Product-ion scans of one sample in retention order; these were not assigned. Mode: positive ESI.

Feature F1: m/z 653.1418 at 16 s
<pre>
73.0474 = 21
91.0579 = 100
92.0574 = 8
92.0612 = 5
149.0449 = 5
167.0555 = 39
168.0551 = 5
225.0429 = 19
226.0425 = 5
239.0949 = 27
240.0945 = 7
241.0918 = 4
285.0096 = 11
286.0092 = 5
299.0617 = 11
300.0613 = 4
355.0698 = 8
356.0694 = 5
359.0283 = 48
360.0279 = 30
360.0315 = 8
361.0251 = 21
</pre>

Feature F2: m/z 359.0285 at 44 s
<pre>
73.0474 = 24
75.0443 = 5
91.0579 = 100
92.0574 = 21
92.0612 = 10
93.0547 = 27
218.0580 = 5
218.0602 = 15
218.0637 = 4
218.0652 = 7
218.0665 = 9
218.0677 = 4
286.0092 = 5
287.0064 = 14
288.0060 = 17
288.0098 = 5
289.0033 = 4
303.3298 = 5
306.0164 = 5
342.9972 = 4
344.9765 = 6
359.0284 = 33
</pre>

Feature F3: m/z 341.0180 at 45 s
<pre>
73.0474 = 21
91.0579 = 100
92.0574 = 3
92.0612 = 2
93.0371 = 3
114.0737 = 2
219.0044 = 5
324.9865 = 5
</pre>

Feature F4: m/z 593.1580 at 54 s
<pre>
73.0475 = 25
74.0970 = 20
82.9455 = 8
91.0579 = 100
167.0555 = 26
169.1135 = 8
203.9186 = 9
239.0948 = 26
240.0945 = 8
276.1682 = 8
285.0096 = 30
299.0617 = 22
303.0203 = 9
303.3298 = 39
355.0698 = 29
356.0691 = 10
397.0614 = 8
418.9951 = 9
452.9748 = 8
503.0786 = 8
532.4527 = 8
581.4210 = 8
</pre>

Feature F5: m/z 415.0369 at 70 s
<pre>
73.0474 = 13
80.9484 = 2
91.0579 = 100
92.0574 = 3
93.0371 = 3
114.0736 = 3
219.0082 = 4
219.0096 = 14
303.3308 = 4
326.9657 = 3
344.9764 = 69
345.9758 = 12
415.0367 = 12
</pre>

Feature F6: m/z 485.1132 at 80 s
<pre>
53.9010 = 3
62.0292 = 1
80.9484 = 7
82.9454 = 5
90.9771 = 9
96.9222 = 3
132.9873 = 1
145.9043 = 1
219.0098 = 4
219.0113 = 10
219.0139 = 2
220.8841 = 1
220.9346 = 2
280.8902 = 1
300.9488 = 2
303.3282 = 1
303.3308 = 3
348.9492 = 1
371.8927 = 2
399.8876 = 1
481.8097 = 1
485.1125 = 100
</pre>

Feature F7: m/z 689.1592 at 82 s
<pre>
73.0474 = 4
80.9484 = 3
91.0579 = 20
167.0555 = 5
218.2432 = 5
218.2454 = 10
218.2503 = 5
218.2515 = 6
218.2528 = 3
225.0430 = 4
239.0950 = 4
241.0918 = 3
299.0617 = 3
301.0586 = 3
303.3304 = 4
357.0668 = 3
359.0284 = 5
360.0278 = 3
361.0250 = 8
362.0248 = 5
363.0220 = 3
689.1584 = 100
</pre>

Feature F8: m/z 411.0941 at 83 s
<pre>
62.9824 = 3
74.0971 = 2
80.9484 = 41
82.9455 = 3
88.9786 = 3
90.9771 = 21
216.9228 = 7
218.0366 = 4
218.0381 = 15
218.0403 = 28
218.0420 = 7
218.0437 = 7
218.0452 = 15
218.0464 = 17
218.0477 = 9
218.0493 = 4
229.9255 = 5
299.9284 = 3
303.3295 = 11
309.9128 = 4
340.9203 = 2
411.0937 = 100
</pre>

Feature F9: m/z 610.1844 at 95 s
<pre>
74.0971 = 10
91.0579 = 21
129.0184 = 100
139.0027 = 12
147.0289 = 51
157.0133 = 28
167.0555 = 6
173.0254 = 31
175.0239 = 21
193.0345 = 22
201.0202 = 10
210.0610 = 12
219.0308 = 24
235.0030 = 10
239.0950 = 15
255.0081 = 8
273.0186 = 6
285.0097 = 13
291.0292 = 12
299.0618 = 11
355.0699 = 18
373.0381 = 12
</pre>

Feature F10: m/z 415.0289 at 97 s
<pre>
73.0475 = 2
91.0579 = 11
125.0211 = 5
151.0003 = 2
154.9952 = 18
169.0108 = 100
170.0142 = 7
195.0073 = 5
197.0058 = 13
215.0163 = 8
223.0022 = 5
241.0126 = 53
242.0160 = 4
293.0075 = 8
311.0181 = 27
312.0214 = 3
325.0338 = 4
344.9764 = 7
355.0079 = 11
373.0185 = 5
379.0080 = 2
397.0185 = 3
</pre>

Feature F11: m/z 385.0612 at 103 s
<pre>
116.9664 = 26
129.0184 = 100
139.0026 = 14
147.0289 = 64
156.9976 = 47
157.0132 = 60
175.0238 = 14
182.9768 = 58
183.0131 = 10
197.0288 = 12
200.9873 = 16
207.0132 = 12
210.9717 = 11
219.0149 = 16
223.0081 = 34
225.0237 = 57
241.0185 = 36
248.9873 = 13
251.0029 = 34
266.9978 = 25
269.0134 = 10
294.9928 = 10
</pre>

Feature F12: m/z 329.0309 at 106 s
<pre>
68.9978 = 7
129.0184 = 100
130.0217 = 5
131.0148 = 6
139.0027 = 2
155.0147 = 7
157.0133 = 2
172.0289 = 21
173.0253 = 98
174.0286 = 4
242.0344 = 4
243.0307 = 22
</pre>

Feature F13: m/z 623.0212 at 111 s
<pre>
230.9814 = 7
230.9985 = 4
248.9919 = 11
249.0091 = 3
256.9776 = 6
267.0025 = 3
273.9919 = 15
274.9882 = 58
292.0024 = 15
292.9987 = 68
294.0021 = 3
298.0042 = 3
363.0043 = 3
411.9873 = 7
412.9836 = 36
413.9871 = 4
429.9978 = 20
430.9941 = 100
431.9976 = 9
448.0084 = 3
449.0048 = 10
454.0101 = 4
</pre>

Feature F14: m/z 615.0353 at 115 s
<pre>
84.9603 = 10
134.9966 = 12
143.0017 = 23
161.0123 = 47
186.9915 = 26
205.0021 = 87
211.0278 = 9
215.0163 = 19
223.0126 = 69
229.0384 = 9
248.9918 = 100
267.0024 = 90
299.0074 = 10
311.9346 = 25
312.9425 = 12
317.0179 = 14
350.9695 = 9
351.9660 = 17
386.9871 = 11
404.9977 = 38
423.0082 = 15
423.9506 = 11
</pre>

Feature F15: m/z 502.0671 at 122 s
<pre>
57.0706 = 4
74.0970 = 100
75.1004 = 4
91.0579 = 13
149.0449 = 3
167.0555 = 29
225.0237 = 5
239.0949 = 5
241.0187 = 3
251.0028 = 3
269.0134 = 6
281.0511 = 3
294.9928 = 4
299.0616 = 40
303.3308 = 3
313.0031 = 3
338.9825 = 4
344.9763 = 13
359.0284 = 4
364.9617 = 3
366.9775 = 5
384.9880 = 11
</pre>

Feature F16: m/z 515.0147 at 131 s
<pre>
74.0971 = 8
132.9874 = 17
184.9925 = 12
195.0132 = 7
203.0030 = 22
217.8623 = 8
218.9877 = 8
243.0343 = 35
251.0029 = 18
254.9978 = 37
268.0173 = 9
269.0135 = 100
270.0168 = 7
278.9978 = 6
297.0084 = 23
313.0032 = 6
315.0189 = 8
340.0021 = 6
340.9982 = 79
341.0455 = 25
342.0015 = 6
359.0087 = 9
</pre>

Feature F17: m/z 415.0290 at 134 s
<pre>
73.0474 = 7
91.0578 = 41
125.0211 = 4
154.9951 = 15
169.0107 = 100
170.0141 = 4
195.0072 = 4
197.0057 = 10
215.0162 = 8
223.0020 = 3
233.0313 = 3
240.0162 = 10
241.0125 = 43
293.0073 = 5
310.0215 = 4
311.0179 = 22
325.0334 = 4
344.9762 = 30
345.9758 = 5
355.0077 = 7
373.0183 = 4
397.0184 = 4
</pre>

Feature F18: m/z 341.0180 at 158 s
<pre>
73.0474 = 24
91.0579 = 100
92.0574 = 3
92.0612 = 2
114.0736 = 3
218.0096 = 3
218.0118 = 5
218.0167 = 3
218.0179 = 3
303.3304 = 2
324.9865 = 3
</pre>

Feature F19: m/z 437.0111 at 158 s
<pre>
88.9786 = 13
90.9482 = 5
103.0135 = 6
106.9891 = 9
132.9873 = 12
147.0029 = 7
156.9873 = 20
161.9612 = 6
172.9993 = 7
200.9772 = 8
208.9732 = 9
218.9876 = 9
226.9838 = 6
236.9982 = 26
243.9877 = 10
244.9840 = 53
261.9982 = 20
262.9946 = 100
280.9578 = 5
298.9686 = 7
303.3309 = 11
437.0110 = 29
</pre>

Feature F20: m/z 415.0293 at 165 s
<pre>
73.0474 = 17
91.0579 = 90
125.0212 = 4
154.9952 = 17
169.0108 = 100
195.0072 = 4
197.0058 = 9
215.0163 = 8
217.9313 = 8
217.9335 = 9
217.9382 = 6
217.9395 = 6
233.0315 = 5
240.0163 = 10
241.0127 = 48
293.0075 = 6
303.3294 = 4
310.0216 = 5
311.0181 = 24
344.9764 = 62
345.9760 = 12
355.0080 = 5
</pre>

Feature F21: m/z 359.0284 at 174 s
<pre>
73.0475 = 21
75.0443 = 4
91.0579 = 100
92.0574 = 19
92.0612 = 8
93.0547 = 19
109.0683 = 2
286.0092 = 6
287.0064 = 16
288.0061 = 14
288.0097 = 6
289.0034 = 5
303.3295 = 8
305.0171 = 2
342.9971 = 4
343.9967 = 3
344.9766 = 4
359.0284 = 33
</pre>

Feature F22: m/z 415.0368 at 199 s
<pre>
73.0474 = 20
74.0970 = 3
91.0579 = 100
92.0574 = 3
114.0737 = 3
154.9951 = 6
169.0108 = 41
197.0058 = 5
215.0162 = 3
219.0147 = 4
219.0161 = 11
219.0182 = 4
240.0162 = 4
241.0126 = 21
310.0215 = 4
311.0179 = 7
326.9654 = 3
344.9763 = 60
345.9760 = 10
355.0077 = 4
397.0183 = 2
415.0364 = 6
</pre>

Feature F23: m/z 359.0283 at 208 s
<pre>
73.0474 = 18
74.0470 = 4
75.0442 = 4
91.0579 = 100
92.0574 = 18
92.0612 = 8
93.0547 = 20
219.0139 = 3
219.0152 = 13
219.0172 = 4
286.0090 = 4
286.0128 = 2
287.0064 = 13
288.0060 = 15
288.0097 = 5
289.0033 = 4
303.3310 = 4
306.0165 = 2
342.9970 = 5
343.9964 = 3
344.9763 = 4
359.0282 = 31
</pre>

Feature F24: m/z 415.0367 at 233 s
<pre>
73.0474 = 21
74.0970 = 5
91.0578 = 100
154.9951 = 4
169.0108 = 25
197.0058 = 3
219.0116 = 4
219.0130 = 14
240.0163 = 2
241.0125 = 11
303.3302 = 5
311.0179 = 7
326.9659 = 2
344.9763 = 69
345.9759 = 10
415.0365 = 5
</pre>

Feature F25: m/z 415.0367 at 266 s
<pre>
73.0474 = 18
74.0970 = 6
91.0579 = 100
92.0574 = 2
93.0371 = 2
114.0736 = 3
169.0108 = 13
197.0057 = 2
219.0129 = 4
219.0143 = 15
240.0161 = 3
241.0126 = 8
303.3301 = 5
326.9656 = 3
344.9763 = 72
345.9759 = 12
345.9796 = 3
415.0367 = 10
</pre>

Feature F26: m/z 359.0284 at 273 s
<pre>
73.0475 = 28
75.0443 = 4
91.0579 = 100
92.0574 = 15
92.0613 = 14
93.0547 = 28
217.9045 = 14
217.9067 = 11
217.9083 = 5
217.9099 = 6
217.9114 = 10
217.9127 = 10
217.9139 = 5
286.0094 = 8
287.0066 = 11
288.0061 = 16
288.0099 = 5
289.0034 = 4
303.3315 = 4
342.9972 = 6
344.9764 = 6
359.0284 = 44
</pre>

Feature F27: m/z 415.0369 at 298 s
<pre>
73.0475 = 21
74.0971 = 9
91.0579 = 100
92.0575 = 4
114.0737 = 4
169.0109 = 9
241.0126 = 4
303.3298 = 10
311.0179 = 2
326.9655 = 3
344.9765 = 79
345.9761 = 15
415.0367 = 13
</pre>

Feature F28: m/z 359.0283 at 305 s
<pre>
73.0475 = 15
75.0443 = 3
91.0579 = 100
92.0574 = 16
92.0612 = 9
93.0547 = 21
217.9025 = 4
217.9046 = 18
217.9081 = 4
217.9098 = 7
217.9111 = 9
217.9123 = 7
286.0093 = 6
287.0066 = 13
288.0061 = 15
288.0098 = 5
289.0034 = 5
303.3312 = 4
342.9973 = 5
343.9970 = 3
344.9765 = 5
359.0284 = 35
</pre>

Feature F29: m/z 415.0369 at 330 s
<pre>
73.0474 = 20
74.0971 = 13
80.9484 = 4
91.0579 = 100
92.0574 = 4
92.0612 = 3
109.0683 = 2
169.0108 = 7
219.0109 = 8
219.0125 = 17
303.3303 = 5
311.0178 = 3
326.9657 = 2
344.9764 = 78
345.9759 = 14
345.9795 = 4
367.9924 = 2
415.0367 = 12
</pre>

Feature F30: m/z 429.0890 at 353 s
<pre>
73.0474 = 20
91.0579 = 100
92.0574 = 10
92.0612 = 5
93.0371 = 3
93.0547 = 5
149.0450 = 7
167.0555 = 39
168.0551 = 9
168.0589 = 4
169.0523 = 6
219.0144 = 4
219.0162 = 3
225.0430 = 4
343.9968 = 5
344.9764 = 8
344.9939 = 3
359.0284 = 18
360.0280 = 37
360.0317 = 10
361.0251 = 28
362.0248 = 3
</pre>

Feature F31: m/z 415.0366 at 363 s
<pre>
73.0474 = 19
74.0970 = 15
89.0602 = 4
91.0579 = 100
92.0574 = 2
133.0860 = 3
169.0108 = 5
219.0089 = 5
219.0103 = 15
344.9764 = 67
345.9759 = 10
415.0367 = 10
</pre>

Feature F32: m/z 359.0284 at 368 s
<pre>
73.0474 = 15
74.0470 = 3
74.0970 = 3
75.0443 = 3
80.9484 = 4
91.0579 = 100
92.0574 = 15
92.0612 = 9
93.0547 = 25
94.0581 = 2
285.0096 = 2
286.0092 = 4
286.0130 = 3
287.0066 = 12
288.0061 = 15
288.0099 = 4
289.0034 = 5
303.3303 = 12
334.8481 = 2
342.9970 = 3
344.9763 = 5
359.0284 = 27
</pre>

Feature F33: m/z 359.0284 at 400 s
<pre>
73.0474 = 19
75.0443 = 2
80.9484 = 4
91.0579 = 100
92.0574 = 16
92.0612 = 8
93.0371 = 3
93.0547 = 21
114.0737 = 2
286.0092 = 4
287.0065 = 8
288.0061 = 14
288.0098 = 4
289.0034 = 4
303.3290 = 6
303.3318 = 3
306.0166 = 2
324.9866 = 4
342.9969 = 3
343.9966 = 2
344.9764 = 4
359.0284 = 33
</pre>

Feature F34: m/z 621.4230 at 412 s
<pre>
71.9519 = 8
74.0971 = 71
163.1924 = 8
167.0555 = 8
183.1624 = 56
185.1594 = 9
194.8142 = 8
219.0107 = 63
219.0123 = 100
219.0150 = 21
250.9652 = 8
286.1802 = 9
303.3308 = 31
343.8250 = 8
425.0869 = 8
425.1575 = 8
473.8066 = 8
486.8419 = 9
495.0752 = 8
553.1002 = 8
555.2079 = 8
568.8365 = 8
</pre>

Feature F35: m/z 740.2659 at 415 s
<pre>
57.0706 = 4
73.0474 = 8
74.0971 = 100
91.0579 = 29
149.0450 = 4
167.0555 = 28
219.0025 = 5
219.0042 = 16
221.0845 = 2
225.0430 = 6
239.0950 = 13
285.0097 = 5
299.0618 = 48
300.0613 = 6
303.3309 = 4
344.9765 = 10
355.0696 = 4
359.0284 = 21
360.0279 = 4
415.0367 = 3
</pre>

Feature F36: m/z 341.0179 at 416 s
<pre>
73.0474 = 20
91.0579 = 100
92.0575 = 3
114.0736 = 2
218.0430 = 7
218.0481 = 3
218.0494 = 4
218.0506 = 2
303.3294 = 2
324.9865 = 4
</pre>

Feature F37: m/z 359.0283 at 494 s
<pre>
73.0474 = 19
74.0970 = 3
75.0443 = 3
80.9484 = 4
91.0578 = 100
92.0574 = 13
92.0612 = 13
93.0547 = 22
219.0037 = 6
219.0052 = 17
219.0074 = 6
286.0091 = 5
287.0064 = 16
288.0060 = 20
288.0097 = 4
289.0033 = 4
303.3308 = 6
306.0166 = 3
342.9968 = 3
343.9961 = 3
344.9763 = 5
359.0282 = 35
</pre>

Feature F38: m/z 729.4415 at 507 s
<pre>
57.0706 = 4
73.0474 = 3
74.0970 = 100
89.0602 = 5
91.0579 = 8
133.0860 = 7
167.0555 = 9
169.0524 = 3
177.1122 = 5
183.1624 = 3
219.0019 = 17
219.0036 = 14
225.0429 = 3
239.0950 = 4
299.0616 = 7
300.0612 = 3
301.0584 = 3
303.3295 = 8
303.3321 = 3
359.0283 = 3
503.3059 = 8
576.3949 = 10
</pre>

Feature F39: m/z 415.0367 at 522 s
<pre>
73.0474 = 14
74.0970 = 3
80.9484 = 4
89.0602 = 13
91.0579 = 100
92.0612 = 4
93.0371 = 3
114.0737 = 5
133.0861 = 3
219.0067 = 8
219.0083 = 16
303.3308 = 5
344.9763 = 83
345.9759 = 13
345.9796 = 3
367.9923 = 2
415.0366 = 8
</pre>

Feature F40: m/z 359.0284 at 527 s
<pre>
73.0474 = 19
75.0443 = 4
91.0579 = 100
92.0574 = 14
92.0612 = 12
93.0547 = 22
217.2094 = 24
217.2113 = 7
217.2129 = 6
217.2145 = 6
217.2161 = 11
217.2174 = 13
286.0092 = 5
287.0065 = 10
288.0060 = 13
288.0099 = 4
289.0033 = 4
303.3287 = 4
303.3315 = 5
342.9969 = 6
344.9764 = 5
359.0284 = 32
</pre>

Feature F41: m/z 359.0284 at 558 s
<pre>
73.0474 = 20
74.0470 = 3
74.0970 = 3
75.0443 = 3
80.9484 = 3
91.0579 = 100
92.0574 = 16
92.0612 = 11
93.0547 = 20
114.0736 = 3
285.0097 = 3
286.0092 = 6
286.0130 = 3
287.0063 = 13
288.0060 = 13
288.0098 = 7
289.0032 = 5
303.3308 = 13
305.0169 = 3
342.9969 = 4
344.9763 = 7
359.0284 = 34
</pre>

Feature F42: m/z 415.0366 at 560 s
<pre>
73.0474 = 18
74.0970 = 7
89.0602 = 4
91.0578 = 100
92.0574 = 3
114.0735 = 4
217.8908 = 4
217.8929 = 19
217.8948 = 3
217.8965 = 4
217.8980 = 7
217.8993 = 10
217.9006 = 8
303.3292 = 5
326.9654 = 3
344.9762 = 67
345.9758 = 13
345.9797 = 3
415.0364 = 7
</pre>

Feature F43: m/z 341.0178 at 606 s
<pre>
73.0475 = 21
91.0579 = 100
92.0575 = 4
92.0612 = 3
93.0372 = 2
114.0737 = 3
217.1202 = 3
217.1223 = 10
217.1243 = 5
217.1258 = 2
217.1275 = 3
217.1290 = 6
217.1302 = 6
217.1315 = 4
303.3313 = 3
324.9867 = 4
341.0178 = 2
</pre>

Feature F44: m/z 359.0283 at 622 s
<pre>
73.0474 = 20
74.0971 = 3
75.0443 = 3
80.9484 = 5
91.0579 = 100
92.0575 = 15
92.0612 = 11
93.0547 = 24
285.0095 = 2
286.0092 = 4
287.0066 = 12
288.0061 = 14
288.0099 = 5
303.3293 = 14
303.3320 = 4
306.0168 = 4
342.9973 = 3
344.9766 = 7
359.0285 = 30
</pre>

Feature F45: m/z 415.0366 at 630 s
<pre>
73.0474 = 19
74.0970 = 4
80.9484 = 3
89.0602 = 3
91.0579 = 100
114.0736 = 3
217.0802 = 3
217.0821 = 22
217.0842 = 8
217.0857 = 6
217.0874 = 6
217.0890 = 10
217.0903 = 13
217.0915 = 10
217.0929 = 3
303.3298 = 9
326.9656 = 3
344.9763 = 67
345.9759 = 13
345.9796 = 3
415.0365 = 12
</pre>

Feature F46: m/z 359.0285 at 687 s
<pre>
73.0474 = 20
80.9484 = 5
82.9454 = 4
91.0579 = 100
92.0574 = 17
92.0612 = 9
93.0547 = 22
218.1694 = 25
218.1714 = 5
218.1730 = 7
218.1747 = 10
218.1759 = 14
218.1772 = 10
287.0064 = 11
288.0060 = 13
288.0098 = 5
289.0032 = 5
303.3286 = 4
303.3314 = 5
342.9970 = 7
344.9763 = 6
359.0284 = 27
</pre>

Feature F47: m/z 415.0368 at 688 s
<pre>
73.0474 = 24
74.0970 = 7
80.9484 = 4
82.9454 = 2
89.0602 = 3
91.0579 = 100
92.0574 = 3
92.0612 = 2
303.3307 = 14
344.9763 = 68
345.9758 = 15
345.9796 = 4
415.0366 = 12
</pre>

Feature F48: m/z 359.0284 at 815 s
<pre>
73.0475 = 20
74.0470 = 4
75.0443 = 3
80.9484 = 5
91.0579 = 100
92.0575 = 20
92.0612 = 10
93.0547 = 19
94.0581 = 2
114.0737 = 6
147.9943 = 2
286.0091 = 5
287.0066 = 19
288.0060 = 16
288.0098 = 6
289.0034 = 6
303.3301 = 21
305.0169 = 3
306.0166 = 4
343.9967 = 3
344.9764 = 6
359.0285 = 33
</pre>

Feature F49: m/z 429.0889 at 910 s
<pre>
73.0474 = 23
91.0578 = 100
92.0574 = 10
92.0612 = 5
93.0546 = 5
114.0736 = 3
149.0449 = 7
167.0555 = 38
168.0550 = 12
168.0588 = 5
169.0523 = 7
218.9890 = 3
218.9906 = 8
225.0428 = 5
342.9971 = 3
343.9966 = 4
344.9763 = 9
359.0283 = 18
360.0278 = 34
360.0314 = 8
361.0250 = 25
362.0246 = 3
</pre>

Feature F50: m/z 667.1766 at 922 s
<pre>
73.0474 = 33
74.0970 = 70
80.9484 = 9
82.9454 = 8
91.0578 = 100
167.0555 = 50
168.0551 = 8
216.9027 = 8
218.9860 = 35
218.9877 = 98
219.0193 = 9
225.0429 = 23
239.0949 = 25
285.0096 = 11
299.0619 = 8
303.3307 = 33
355.0698 = 9
359.0283 = 43
360.0278 = 44
360.0311 = 9
361.0251 = 16
438.7483 = 8
</pre>

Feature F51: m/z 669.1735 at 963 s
<pre>
73.0474 = 15
74.0971 = 72
80.9485 = 13
91.0579 = 100
167.0555 = 26
218.9946 = 53
218.9963 = 45
225.0430 = 14
239.0950 = 14
240.0946 = 7
285.0098 = 7
286.0092 = 8
299.0617 = 7
300.0611 = 5
303.3296 = 21
320.1210 = 5
355.0700 = 6
359.0285 = 54
360.0282 = 21
361.0252 = 13
362.0246 = 5
452.4896 = 5
</pre>

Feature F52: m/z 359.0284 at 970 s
<pre>
73.0474 = 17
74.0470 = 5
80.9484 = 10
82.9454 = 4
91.0579 = 100
92.0574 = 24
92.0612 = 7
93.0547 = 22
121.0286 = 5
218.7948 = 3
218.9910 = 7
218.9922 = 26
218.9940 = 18
218.9969 = 5
286.0091 = 6
287.0064 = 12
288.0059 = 12
289.0031 = 4
303.3296 = 10
342.9969 = 5
344.9762 = 5
359.0283 = 29
</pre>

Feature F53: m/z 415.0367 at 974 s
<pre>
64.9780 = 2
73.0474 = 20
74.0971 = 8
80.9484 = 10
89.0602 = 4
91.0578 = 100
92.0574 = 3
93.0371 = 3
218.9908 = 8
218.9923 = 25
303.3288 = 2
303.3313 = 3
326.9653 = 3
344.9763 = 76
345.9759 = 16
367.9923 = 3
415.0365 = 13
</pre>

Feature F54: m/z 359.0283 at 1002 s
<pre>
73.0474 = 26
74.0970 = 5
75.0442 = 5
80.9484 = 8
91.0578 = 100
92.0574 = 23
92.0612 = 11
93.0547 = 15
218.7949 = 4
218.9906 = 9
218.9919 = 36
218.9937 = 21
286.0091 = 10
287.0062 = 21
288.0059 = 22
288.0098 = 7
289.0032 = 10
303.3303 = 14
306.0165 = 4
334.8479 = 5
344.9760 = 6
359.0283 = 27
</pre>

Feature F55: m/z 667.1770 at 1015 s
<pre>
73.0475 = 19
74.0971 = 73
91.0579 = 100
114.0736 = 5
134.0269 = 6
167.0555 = 30
221.0844 = 8
225.0430 = 27
239.0950 = 25
240.0946 = 6
285.0097 = 22
299.0615 = 9
303.3293 = 46
303.3319 = 12
306.0515 = 6
355.0697 = 17
359.0284 = 92
360.0280 = 36
361.0251 = 10
418.9952 = 9
511.7530 = 6
595.1825 = 5
</pre>

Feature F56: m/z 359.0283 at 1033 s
<pre>
73.0474 = 12
74.0970 = 3
80.9484 = 9
82.9454 = 4
91.0578 = 100
92.0574 = 14
92.0612 = 10
93.0547 = 17
218.7950 = 6
218.9895 = 8
218.9907 = 29
218.9924 = 19
218.9953 = 6
219.0206 = 3
286.0091 = 7
287.0063 = 11
288.0059 = 17
288.0096 = 5
289.0032 = 5
303.3306 = 10
306.0163 = 4
359.0281 = 20
</pre>

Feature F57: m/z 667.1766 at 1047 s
<pre>
73.0475 = 21
74.0971 = 62
75.1004 = 7
80.9484 = 10
91.0579 = 100
92.0574 = 6
150.0445 = 6
167.0556 = 55
225.0431 = 24
239.0950 = 37
285.0096 = 18
299.0617 = 13
300.7757 = 5
303.3284 = 17
303.3312 = 33
342.9970 = 5
355.0699 = 12
359.0284 = 94
360.0280 = 18
361.0256 = 7
417.2168 = 5
418.9954 = 6
</pre>

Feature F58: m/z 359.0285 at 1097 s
<pre>
73.0474 = 16
74.0469 = 3
74.0970 = 5
75.0442 = 4
80.9484 = 6
82.9454 = 6
91.0579 = 100
92.0574 = 15
92.0612 = 11
93.0547 = 26
218.9873 = 17
218.9891 = 24
286.0091 = 9
287.0064 = 16
288.0060 = 21
288.0097 = 7
289.0033 = 4
303.3297 = 11
342.9969 = 3
343.9965 = 4
344.9763 = 5
359.0283 = 12
</pre>

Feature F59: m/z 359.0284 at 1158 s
<pre>
64.9781 = 3
73.0475 = 24
74.0470 = 4
75.0443 = 3
80.9484 = 9
91.0579 = 100
92.0574 = 27
92.0612 = 8
93.0547 = 15
121.0287 = 28
123.0419 = 3
285.0098 = 3
286.0093 = 3
287.0063 = 15
288.0061 = 17
288.0099 = 4
289.0034 = 4
303.3289 = 16
303.3317 = 11
334.8481 = 4
342.9972 = 4
359.0284 = 24
</pre>

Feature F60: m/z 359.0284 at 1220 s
<pre>
73.0474 = 15
80.9484 = 7
82.9454 = 3
91.0579 = 100
92.0575 = 13
92.0612 = 6
93.0547 = 12
218.7923 = 3
218.7939 = 4
218.9894 = 19
218.9911 = 25
218.9940 = 4
286.0092 = 5
287.0066 = 10
288.0061 = 21
288.0099 = 3
303.3288 = 7
303.3315 = 3
305.0170 = 4
306.0203 = 3
307.0140 = 3
359.0284 = 23
</pre>

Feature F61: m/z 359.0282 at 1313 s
<pre>
73.0474 = 18
74.0970 = 4
75.0442 = 5
80.9484 = 5
82.9454 = 5
91.0579 = 100
92.0574 = 12
92.0612 = 11
93.0547 = 20
218.9896 = 36
218.9914 = 8
286.0092 = 4
287.0064 = 17
288.0060 = 17
288.0097 = 5
288.0132 = 3
289.0034 = 6
303.3292 = 9
306.2791 = 10
307.2826 = 4
344.9762 = 3
359.0284 = 23
</pre>

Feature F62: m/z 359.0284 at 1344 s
<pre>
73.0474 = 18
75.0443 = 4
80.9484 = 11
91.0579 = 89
92.0574 = 12
92.0612 = 8
93.0547 = 20
218.9906 = 8
218.9919 = 38
286.0092 = 8
287.0067 = 12
288.0060 = 14
289.0032 = 5
303.3306 = 12
306.2791 = 100
323.3057 = 12
324.2896 = 58
325.2929 = 7
341.3161 = 10
342.9971 = 5
344.9764 = 4
359.0284 = 23
</pre>

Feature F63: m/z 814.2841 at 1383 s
<pre>
57.0706 = 4
74.0971 = 100
82.9454 = 5
87.0770 = 3
91.0578 = 10
165.9842 = 3
167.0555 = 5
218.8352 = 10
218.8373 = 40
218.8392 = 5
218.8409 = 10
218.8423 = 20
218.8436 = 19
218.8448 = 8
239.0949 = 4
299.0617 = 11
303.0351 = 3
303.3292 = 12
334.2569 = 3
355.0697 = 6
418.9731 = 4
680.5160 = 4
</pre>

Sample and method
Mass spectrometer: Q Exactive HF
Study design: Top-down proteomics of venoms from twelve Turkish viper species. Each venom was analysed native and after reduction with TCEP to characterise venom proteoforms including disulfide-bonded ones.
Run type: blank
Title: Top-down venomics of 12 turkish viper species
Repository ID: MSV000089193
